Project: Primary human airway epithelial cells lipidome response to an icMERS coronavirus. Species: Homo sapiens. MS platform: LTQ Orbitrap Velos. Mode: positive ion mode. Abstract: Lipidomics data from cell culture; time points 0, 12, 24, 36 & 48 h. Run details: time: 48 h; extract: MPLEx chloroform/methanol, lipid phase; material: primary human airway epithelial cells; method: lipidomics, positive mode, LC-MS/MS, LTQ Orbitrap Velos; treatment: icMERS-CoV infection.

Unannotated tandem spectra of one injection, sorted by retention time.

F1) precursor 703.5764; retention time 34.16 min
184.0397 / 100
364.2921 / 7
365.3898 / 6
685.5773 / 32
686.5616 / 5

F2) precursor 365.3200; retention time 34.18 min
157.1297 / 11
159.0668 / 19
225.1580 / 12
239.1578 / 18
253.2370 / 22
289.3401 / 11
309.3794 / 13
323.2772 / 12
329.2494 / 29
347.2584 / 100

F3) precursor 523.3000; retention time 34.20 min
117.0342 / 12
193.0820 / 8
221.0912 / 11
309.2413 / 8
325.1922 / 51
401.2113 / 100
445.2920 / 3
505.2171 / 7

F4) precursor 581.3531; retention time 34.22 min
521.5663 / 5
523.3389 / 6
525.2377 / 22
526.2614 / 4
546.4866 / 4
562.7225 / 24
563.5508 / 100
564.5748 / 20

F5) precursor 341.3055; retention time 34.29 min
81.0979 / 22
95.0924 / 29
97.0871 / 28
109.0436 / 19
111.0602 / 15
123.0517 / 21
137.0976 / 12
249.2758 / 15
267.2085 / 64
285.2665 / 100

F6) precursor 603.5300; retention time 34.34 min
247.2185 / 22
265.2561 / 100
319.2248 / 15
321.3210 / 35
341.3196 / 43
529.5784 / 20
545.4023 / 12
547.5045 / 13
585.4364 / 67
586.5040 / 33

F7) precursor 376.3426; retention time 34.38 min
102.9487 / 30
187.0738 / 32
265.0610 / 36
291.3461 / 29
321.1270 / 100
354.1743 / 33

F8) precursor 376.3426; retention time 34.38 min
243.2797 / 9
294.2419 / 7
321.2274 / 36
330.2735 / 7
331.1930 / 10
340.7545 / 12
341.3961 / 15
358.3791 / 68
359.2469 / 74
376.3423 / 100

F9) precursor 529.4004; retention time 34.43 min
335.2008 / 8
347.1669 / 13
438.1510 / 27
471.3160 / 10
473.3397 / 21
493.3361 / 11
494.4908 / 8
511.3867 / 81
512.3125 / 37
529.3999 / 100

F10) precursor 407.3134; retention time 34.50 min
182.9682 / 7
277.1184 / 13
295.1065 / 83
347.3208 / 12
349.2936 / 13
363.3625 / 7
371.3764 / 12
388.3383 / 25
389.3161 / 100
390.3138 / 8

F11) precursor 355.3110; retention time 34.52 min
233.1311 / 4
253.1632 / 3
267.0095 / 4
281.2098 / 5
295.1647 / 3
299.1673 / 7
327.3312 / 8
337.2459 / 29
338.2555 / 5
355.3129 / 100

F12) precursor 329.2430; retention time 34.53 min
207.1925 / 9
209.1646 / 100
251.1573 / 13
253.0107 / 18
273.2136 / 7
283.2788 / 13
299.3330 / 14
301.2820 / 8
311.2020 / 70
312.3454 / 18
